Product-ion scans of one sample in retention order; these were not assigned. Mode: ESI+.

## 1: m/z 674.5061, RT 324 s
117.087 | 275; 126.094 | 92; 131.054 | 92; 133.087 | 260; 135.074 | 92; 161.096 | 127; 171.014 | 130; 175.135 | 148; 179.114 | 92; 229.156 | 116; 234.171 | 113; 271.143 | 92; 319.195 | 183; 330.207 | 99; 349.259 | 141; 354.207 | 120; 357.143 | 151; 358.149 | 99; 359.141 | 127; 361.113 | 113; 365.245 | 120; 388.118 | 102; 402.158 | 95; 437.286 | 92; 452.242 | 95; 469.770 | 120; 473.284 | 141; 553.256 | 102; 555.267 | 137; 579.241 | 99; 633.401 | 141; 657.458 | 190; 671.009 | 106; 671.299 | 106; 672.482 | 127; 674.498 | 1000

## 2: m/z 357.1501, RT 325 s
81.059 | 57; 90.054 | 66; 109.062 | 98; 121.099 | 66; 133.053 | 101; 133.101 | 57; 143.074 | 75; 147.037 | 72; 149.135 | 63; 175.039 | 95; 175.109 | 66; 185.063 | 49; 214.101 | 49; 226.186 | 63; 235.123 | 98; 247.065 | 55; 297.199 | 98; 297.333 | 86; 332.187 | 55; 333.185 | 57; 353.867 | 57; 355.227 | 126; 357.148 | 1000

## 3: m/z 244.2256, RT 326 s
86.104 | 90; 95.082 | 74; 112.051 | 48; 123.117 | 81; 151.151 | 71; 164.078 | 83; 171.135 | 64; 202.218 | 140; 212.201 | 78; 225.178 | 45; 226.195 | 71; 226.217 | 138; 227.204 | 128; 228.208 | 59; 242.285 | 55; 244.229 | 1000

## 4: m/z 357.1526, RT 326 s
95.085 | 383; 97.100 | 383; 105.062 | 553; 121.040 | 426; 125.097 | 596; 129.042 | 404; 133.065 | 681; 133.102 | 553; 172.044 | 362; 180.144 | 511; 189.124 | 468; 214.111 | 788; 217.130 | 532; 228.231 | 426; 228.990 | 340; 240.154 | 447; 241.163 | 426; 265.241 | 617; 300.015 | 596; 316.178 | 447; 321.238 | 702; 332.200 | 489; 333.189 | 574; 334.205 | 1000; 354.170 | 362

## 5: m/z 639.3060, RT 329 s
109.992 | 91; 131.084 | 139; 173.129 | 197; 188.104 | 81; 196.085 | 70; 199.145 | 79; 210.115 | 95; 221.127 | 77; 249.183 | 65; 253.140 | 67; 254.139 | 81; 259.172 | 74; 307.242 | 86; 313.185 | 97; 324.268 | 79; 327.185 | 174; 328.203 | 109; 332.199 | 67; 479.229 | 70; 496.122 | 86; 519.262 | 160; 520.259 | 104; 521.253 | 65; 522.241 | 132; 538.233 | 77; 559.280 | 77; 561.280 | 84; 579.278 | 255; 580.283 | 111; 581.259 | 95; 582.241 | 93; 615.937 | 88; 636.331 | 111; 636.717 | 123; 637.267 | 109; 639.300 | 1000

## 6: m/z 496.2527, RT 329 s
81.071 | 237; 107.088 | 289; 120.090 | 254; 123.113 | 246; 131.085 | 246; 145.106 | 263; 157.102 | 342; 159.121 | 298; 175.156 | 517; 176.151 | 272; 184.075 | 325; 203.010 | 237; 215.177 | 491; 233.116 | 263; 233.190 | 298; 257.189 | 386; 261.166 | 272; 315.188 | 1000; 316.201 | 228; 317.165 | 465; 322.674 | 263; 326.026 | 246; 347.189 | 237; 358.160 | 246; 372.254 | 246; 373.207 | 289; 375.221 | 745; 377.199 | 474; 381.450 | 263; 435.235 | 720; 436.236 | 430; 437.217 | 377; 471.129 | 395; 491.202 | 263; 493.244 | 281; 494.243 | 386

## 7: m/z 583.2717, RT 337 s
102.072 | 52; 117.074 | 50; 119.087 | 46; 121.098 | 62; 129.069 | 47; 133.101 | 46; 147.119 | 87; 201.168 | 78; 219.863 | 44; 261.192 | 75; 263.153 | 47; 302.157 | 53; 317.365 | 44; 341.207 | 109; 343.188 | 113; 401.227 | 110; 403.213 | 135; 405.215 | 55; 414.976 | 47; 463.196 | 68; 463.244 | 78; 467.112 | 49; 477.293 | 68; 512.235 | 57; 521.279 | 187; 522.271 | 81; 523.241 | 267; 524.258 | 47; 558.018 | 87; 576.305 | 68; 576.644 | 74; 579.749 | 47; 581.225 | 96; 581.295 | 1000; 581.634 | 59; 583.276 | 648

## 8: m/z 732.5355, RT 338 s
89.058 | 303; 93.063 | 259; 131.070 | 562; 155.102 | 268; 173.082 | 277; 175.138 | 303; 177.101 | 241; 205.124 | 268; 213.160 | 348; 233.173 | 322; 244.148 | 312; 247.163 | 303; 265.264 | 277; 301.150 | 303; 315.195 | 447; 340.194 | 241; 352.160 | 268; 357.202 | 366; 371.219 | 402; 407.300 | 375; 417.220 | 322; 422.701 | 250; 432.267 | 348; 471.284 | 268; 481.264 | 411; 489.336 | 241; 544.288 | 339; 555.283 | 241; 616.306 | 312; 635.469 | 277; 639.323 | 241; 665.291 | 366; 694.011 | 322; 715.557 | 295; 721.387 | 277; 732.542 | 1000

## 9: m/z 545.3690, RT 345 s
89.059 | 78; 127.146 | 57; 153.036 | 52; 163.035 | 63; 179.051 | 98; 181.106 | 63; 187.087 | 92; 199.172 | 126; 201.038 | 63; 205.073 | 83; 225.959 | 52; 239.025 | 78; 243.153 | 115; 249.147 | 80; 305.208 | 112; 308.303 | 80; 357.975 | 52; 362.247 | 98; 373.284 | 52; 390.255 | 57; 409.321 | 52; 419.175 | 57; 423.268 | 72; 425.214 | 78; 437.720 | 72; 467.185 | 60; 487.302 | 106; 503.320 | 112; 511.325 | 101; 529.287 | 66; 530.889 | 80; 542.291 | 101; 542.490 | 60; 543.235 | 55; 543.269 | 92; 545.363 | 1000

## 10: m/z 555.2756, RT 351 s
83.087 | 85; 89.061 | 70; 107.063 | 83; 117.072 | 65; 124.079 | 68; 134.088 | 88; 146.092 | 78; 155.100 | 95; 159.115 | 65; 177.127 | 103; 193.121 | 65; 195.108 | 73; 203.152 | 93; 215.091 | 80; 219.062 | 73; 245.150 | 85; 260.985 | 80; 287.103 | 65; 319.227 | 85; 328.056 | 68; 328.210 | 68; 352.276 | 68; 357.950 | 75; 372.204 | 65; 433.199 | 95; 435.235 | 73; 493.281 | 75; 495.263 | 195; 509.178 | 103; 509.858 | 73; 522.290 | 73; 548.858 | 90; 552.825 | 85; 553.239 | 80; 553.300 | 321; 555.275 | 1000

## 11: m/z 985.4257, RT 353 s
91.896 | 79; 141.067 | 79; 149.129 | 70; 152.150 | 76; 164.057 | 87; 167.079 | 81; 207.111 | 81; 208.124 | 138; 211.136 | 73; 227.142 | 73; 265.155 | 70; 266.124 | 73; 337.236 | 84; 357.155 | 92; 363.233 | 125; 363.868 | 87; 371.166 | 130; 381.244 | 70; 395.293 | 87; 420.268 | 95; 423.251 | 70; 560.785 | 87; 626.295 | 138; 627.075 | 81; 685.323 | 106; 725.423 | 79; 781.782 | 89; 803.485 | 79; 827.444 | 79; 865.399 | 95; 924.440 | 76; 925.401 | 209; 926.413 | 76; 982.463 | 122; 983.441 | 328; 985.422 | 1000

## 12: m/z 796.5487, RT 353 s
85.099 | 43; 133.083 | 75; 167.073 | 38; 175.144 | 42; 177.110 | 36; 247.302 | 36; 269.225 | 42; 280.042 | 39; 282.277 | 58; 313.217 | 38; 313.273 | 90; 379.212 | 36; 385.164 | 51; 389.184 | 36; 394.198 | 44; 402.755 | 36; 433.168 | 39; 433.233 | 55; 454.305 | 83; 489.333 | 40; 509.859 | 47; 536.274 | 44; 616.404 | 38; 655.395 | 44; 690.036 | 43; 698.369 | 38; 712.643 | 56; 737.361 | 51; 737.494 | 50; 790.427 | 67; 792.600 | 78; 792.902 | 38; 793.164 | 39; 793.485 | 59; 794.834 | 52; 796.548 | 1000

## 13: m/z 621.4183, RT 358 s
212.915 | 85; 227.927 | 93; 229.923 | 72; 241.944 | 67; 243.941 | 110; 245.938 | 251; 246.921 | 105; 247.932 | 114; 248.917 | 62; 254.927 | 68; 267.942 | 113; 269.937 | 115; 274.935 | 63; 285.952 | 101; 287.950 | 115; 288.931 | 52; 289.942 | 148; 290.925 | 102; 309.951 | 58; 311.947 | 73; 329.959 | 105; 331.955 | 166; 332.938 | 61; 349.963 | 65; 351.963 | 90; 373.961 | 88; 393.971 | 213; 413.976 | 165; 415.973 | 61; 455.989 | 151; 475.993 | 139; 477.987 | 173; 540.006 | 484; 541.010 | 70; 558.014 | 170; 621.418 | 1000

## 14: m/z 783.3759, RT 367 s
81.073 | 97; 87.047 | 103; 89.059 | 160; 118.079 | 126; 144.069 | 97; 171.115 | 138; 199.154 | 140; 275.199 | 123; 363.229 | 100; 370.777 | 106; 443.346 | 175; 483.270 | 321; 484.274 | 129; 541.293 | 140; 541.343 | 117; 543.294 | 215; 559.300 | 123; 569.879 | 123; 603.322 | 232; 635.373 | 120; 647.887 | 100; 663.332 | 143; 664.681 | 112; 721.384 | 295; 722.394 | 140; 723.343 | 264; 724.359 | 158; 724.391 | 140; 741.347 | 166; 743.740 | 106; 779.367 | 201; 779.973 | 152; 781.136 | 109; 781.395 | 587; 781.494 | 103; 783.377 | 1000

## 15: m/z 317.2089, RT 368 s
183.115 | 48; 191.154 | 54; 203.080 | 33; 207.164 | 27; 259.971 | 51; 275.170 | 30; 315.336 | 30; 317.208 | 1000

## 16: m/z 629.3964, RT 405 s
87.043 | 392; 89.059 | 1000; 111.112 | 216; 113.095 | 232; 133.082 | 525; 145.099 | 293; 166.090 | 298; 178.113 | 204; 185.194 | 193; 223.048 | 193; 227.139 | 271; 232.127 | 426; 236.130 | 243; 242.290 | 293; 265.155 | 249; 269.167 | 199; 338.749 | 193; 343.177 | 193; 356.754 | 216; 447.237 | 204; 472.266 | 243; 473.340 | 199; 506.337 | 271; 521.116 | 199; 582.324 | 204; 605.365 | 254; 626.414 | 221; 626.569 | 243; 626.921 | 459; 627.407 | 519

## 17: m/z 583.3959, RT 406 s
89.059 | 110; 133.085 | 122; 177.111 | 109; 188.105 | 41; 221.134 | 51; 232.128 | 44; 243.151 | 71; 401.265 | 87; 461.291 | 163; 462.291 | 45; 521.306 | 263; 522.312 | 53; 574.381 | 93; 574.890 | 60; 581.329 | 1000; 583.401 | 77

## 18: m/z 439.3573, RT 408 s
93.068 | 93; 95.086 | 159; 98.985 | 61; 107.089 | 65; 111.080 | 83; 119.086 | 77; 121.101 | 161; 123.117 | 105; 133.087 | 107; 135.117 | 128; 137.132 | 65; 139.112 | 95; 145.103 | 78; 149.133 | 302; 159.115 | 70; 161.132 | 65; 177.164 | 116; 191.180 | 110; 193.156 | 72; 203.178 | 105; 219.176 | 285; 227.179 | 105; 229.194 | 78; 231.179 | 97; 233.189 | 132; 243.212 | 79; 245.190 | 412; 246.196 | 79; 259.207 | 66; 271.207 | 86; 273.223 | 72; 381.304 | 85; 409.346 | 176; 421.348 | 323; 422.355 | 78; 439.361 | 1000

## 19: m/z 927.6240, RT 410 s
89.059 | 21; 131.071 | 8; 133.084 | 15; 177.112 | 14; 565.356 | 15; 626.377 | 12; 633.687 | 7; 685.393 | 21; 745.407 | 21; 805.433 | 13; 864.477 | 9; 865.483 | 14; 866.461 | 15; 867.476 | 7; 870.002 | 8; 923.475 | 16; 923.673 | 65; 924.495 | 21; 924.551 | 18; 924.606 | 9; 924.674 | 46; 925.062 | 7; 925.475 | 168; 927.624 | 1000

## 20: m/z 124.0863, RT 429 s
105.034 | 49; 124.087 | 1000

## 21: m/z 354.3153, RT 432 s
77.006 | 62; 90.052 | 50; 95.015 | 165; 97.101 | 140; 98.985 | 76; 99.061 | 133; 107.050 | 60; 113.075 | 64; 117.073 | 192; 119.067 | 66; 128.093 | 53; 131.089 | 53; 147.088 | 64; 163.145 | 96; 170.051 | 69; 233.215 | 78; 235.244 | 76; 277.302 | 62; 295.278 | 206; 303.312 | 66; 304.272 | 62; 310.330 | 66; 313.291 | 227; 314.294 | 94; 329.771 | 60; 331.301 | 1000; 332.304 | 336; 334.307 | 55; 334.854 | 60; 338.311 | 87; 338.342 | 373; 339.308 | 73; 349.315 | 112; 350.319 | 78; 352.322 | 53; 354.315 | 485

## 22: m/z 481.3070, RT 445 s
85.098 | 12; 87.040 | 13; 89.059 | 66; 97.100 | 11; 109.099 | 13; 133.085 | 95; 144.079 | 17; 166.090 | 36; 177.110 | 29; 178.111 | 9; 188.104 | 28; 210.117 | 12; 211.243 | 9; 232.122 | 8; 239.235 | 21; 240.243 | 10; 265.156 | 11; 283.218 | 9; 283.263 | 212; 284.267 | 52; 286.272 | 10; 397.255 | 11; 416.268 | 9; 421.239 | 16; 457.305 | 10; 479.331 | 20; 479.390 | 10; 481.307 | 1000

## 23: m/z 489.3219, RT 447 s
83.087 | 68; 89.059 | 41; 99.115 | 63; 131.065 | 48; 133.063 | 51; 133.087 | 135; 144.078 | 84; 151.105 | 40; 157.079 | 41; 177.112 | 136; 188.101 | 87; 211.248 | 41; 221.136 | 105; 254.154 | 41; 283.259 | 70; 289.155 | 36; 292.225 | 41; 293.219 | 51; 315.239 | 43; 351.197 | 59; 367.295 | 43; 373.221 | 133; 373.714 | 128; 433.229 | 59; 463.253 | 48; 465.143 | 40; 473.393 | 54; 478.333 | 74; 478.829 | 48; 481.251 | 38; 487.344 | 105; 487.811 | 51; 489.324 | 1000

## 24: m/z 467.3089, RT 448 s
87.046 | 21; 89.058 | 34; 99.111 | 34; 103.071 | 21; 115.077 | 24; 133.086 | 153; 134.089 | 36; 144.073 | 40; 155.100 | 37; 157.126 | 22; 166.091 | 31; 175.124 | 28; 177.112 | 114; 178.112 | 21; 188.079 | 37; 189.086 | 31; 189.165 | 21; 205.094 | 46; 254.143 | 37; 265.178 | 25; 267.062 | 25; 283.164 | 25; 283.198 | 21; 283.267 | 22; 343.314 | 23; 351.205 | 68; 351.694 | 34; 407.282 | 20; 423.342 | 23; 437.240 | 30; 456.821 | 41; 464.803 | 22; 465.286 | 24; 467.308 | 1000

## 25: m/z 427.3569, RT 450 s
83.084 | 142; 87.043 | 149; 124.073 | 277; 128.062 | 149; 133.063 | 262; 149.097 | 326; 161.095 | 170; 161.139 | 227; 163.109 | 163; 165.090 | 1000; 169.121 | 227; 176.078 | 177; 181.110 | 149; 191.099 | 284; 193.148 | 135; 200.124 | 163; 217.117 | 369; 232.145 | 191; 245.193 | 206; 275.202 | 213; 287.226 | 135; 295.252 | 170; 308.137 | 135; 317.248 | 142; 322.312 | 156; 324.320 | 184; 337.349 | 206; 345.276 | 177; 369.320 | 177; 394.735 | 191; 399.317 | 262; 399.384 | 163; 424.794 | 184; 425.246 | 128; 425.296 | 156; 425.843 | 163

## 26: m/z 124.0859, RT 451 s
123.092 | 113; 124.041 | 29; 124.087 | 1000

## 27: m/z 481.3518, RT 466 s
86.062 | 37; 87.038 | 31; 90.037 | 30; 98.984 | 31; 109.100 | 28; 125.098 | 41; 133.069 | 49; 165.160 | 32; 201.124 | 20; 207.098 | 27; 226.217 | 36; 239.034 | 21; 239.228 | 36; 245.237 | 41; 280.243 | 24; 357.006 | 36; 361.312 | 30; 378.000 | 24; 392.180 | 28; 423.213 | 38; 423.253 | 26; 424.396 | 25; 435.330 | 24; 435.367 | 51; 436.367 | 25; 437.248 | 24; 460.523 | 20; 461.461 | 21; 463.073 | 26; 463.356 | 24; 478.432 | 19; 479.329 | 27; 481.354 | 1000

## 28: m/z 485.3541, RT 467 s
91.074 | 58; 95.015 | 53; 103.033 | 53; 124.077 | 58; 161.121 | 45; 217.072 | 42; 256.267 | 27; 285.092 | 28; 309.067 | 42; 336.219 | 41; 344.212 | 25; 368.215 | 36; 381.177 | 25; 382.361 | 41; 382.725 | 85; 398.307 | 33; 425.355 | 30; 482.358 | 119; 483.333 | 227; 483.451 | 41; 485.348 | 1000

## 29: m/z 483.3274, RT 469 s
87.044 | 27; 103.068 | 38; 123.115 | 29; 132.107 | 40; 133.086 | 40; 149.085 | 28; 183.216 | 21; 205.121 | 23; 218.868 | 30; 227.179 | 26; 237.186 | 40; 253.140 | 32; 267.064 | 28; 282.972 | 38; 301.336 | 47; 304.095 | 22; 337.974 | 26; 351.195 | 33; 361.305 | 20; 401.239 | 27; 426.325 | 23; 437.350 | 21; 441.338 | 19; 445.268 | 22; 463.109 | 27; 463.389 | 23; 468.118 | 22; 477.509 | 30; 480.507 | 34; 481.344 | 292; 481.759 | 32; 483.329 | 1000

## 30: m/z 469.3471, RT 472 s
81.067 | 82; 85.103 | 50; 95.086 | 30; 123.119 | 124; 124.079 | 68; 133.088 | 36; 187.035 | 36; 195.138 | 63; 205.190 | 32; 206.099 | 38; 207.215 | 65; 228.144 | 39; 235.970 | 52; 249.182 | 39; 252.166 | 61; 271.154 | 47; 280.112 | 29; 289.286 | 170; 290.300 | 59; 299.269 | 59; 350.305 | 30; 353.275 | 41; 409.321 | 57; 464.535 | 30; 466.326 | 111; 466.489 | 59; 466.530 | 142; 467.259 | 34; 467.377 | 41; 467.554 | 88; 469.352 | 1000

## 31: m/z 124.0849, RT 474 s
83.059 | 39; 99.636 | 30; 124.087 | 1000

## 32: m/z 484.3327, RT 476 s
81.072 | 85; 83.085 | 81; 89.063 | 107; 95.084 | 67; 102.067 | 67; 111.119 | 64; 117.093 | 41; 125.134 | 67; 127.147 | 51; 133.085 | 43; 177.112 | 77; 185.136 | 41; 188.110 | 46; 201.116 | 43; 221.139 | 71; 267.269 | 178; 268.273 | 68; 272.194 | 48; 311.294 | 1000; 312.300 | 314; 313.296 | 88; 440.812 | 41; 464.233 | 46; 481.357 | 64; 482.369 | 74

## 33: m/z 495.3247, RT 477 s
89.060 | 157; 133.085 | 143; 134.093 | 24; 155.102 | 31; 177.114 | 121; 267.270 | 21; 311.295 | 512; 312.295 | 123; 313.301 | 25; 495.324 | 1000

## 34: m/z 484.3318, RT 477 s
81.069 | 41; 85.102 | 42; 89.060 | 75; 133.087 | 83; 144.079 | 42; 166.090 | 52; 188.107 | 58; 311.295 | 1000; 312.299 | 224; 377.213 | 57; 481.258 | 43

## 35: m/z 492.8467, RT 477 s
89.057 | 65; 98.981 | 44; 133.086 | 174; 177.112 | 184; 180.006 | 46; 210.115 | 46; 221.136 | 91; 283.268 | 45; 297.277 | 103; 311.294 | 1000; 312.296 | 176

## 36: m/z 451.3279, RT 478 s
87.047 | 43; 89.060 | 145; 98.984 | 172; 133.085 | 198; 167.182 | 49; 177.114 | 145; 183.174 | 77; 311.296 | 1000; 312.300 | 299; 318.194 | 45

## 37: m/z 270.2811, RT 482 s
85.107 | 136; 97.098 | 64; 254.287 | 50; 270.279 | 1000

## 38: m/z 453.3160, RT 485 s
86.097 | 667; 98.985 | 1000; 111.117 | 578; 142.923 | 422; 175.091 | 711; 179.004 | 467; 196.905 | 356; 210.110 | 511; 283.161 | 844; 289.054 | 489; 295.222 | 467; 303.302 | 489; 311.294 | 689; 365.209 | 400; 370.809 | 422; 451.149 | 689

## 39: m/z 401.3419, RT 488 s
107.084 | 70; 130.075 | 56; 133.101 | 48; 151.145 | 46; 157.100 | 44; 159.113 | 48; 169.105 | 80; 171.117 | 70; 171.926 | 63; 173.094 | 56; 173.136 | 114; 176.113 | 63; 178.956 | 70; 191.186 | 51; 199.151 | 90; 207.125 | 65; 208.213 | 46; 211.153 | 77; 215.178 | 73; 220.214 | 56; 225.167 | 48; 254.191 | 48; 311.276 | 58; 312.286 | 80; 365.324 | 87; 383.308 | 44; 385.343 | 44; 399.282 | 65; 401.344 | 1000

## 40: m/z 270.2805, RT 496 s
81.064 | 55; 98.092 | 88; 130.120 | 48; 163.955 | 41; 181.069 | 64; 202.087 | 57; 217.121 | 88; 270.283 | 1000

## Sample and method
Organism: Homo sapiens
Acquired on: maXis impact HD
Preparation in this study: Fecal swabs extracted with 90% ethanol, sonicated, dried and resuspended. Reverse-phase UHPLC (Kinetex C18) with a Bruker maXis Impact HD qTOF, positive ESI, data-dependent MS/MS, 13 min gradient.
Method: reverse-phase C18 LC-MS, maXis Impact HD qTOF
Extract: 90% ethanol-water
Material: stool (fecal swab)
Project: American Gut Phase 1 - Metabolomics
Keywords: human, stool, fecal, metabolome
Accession: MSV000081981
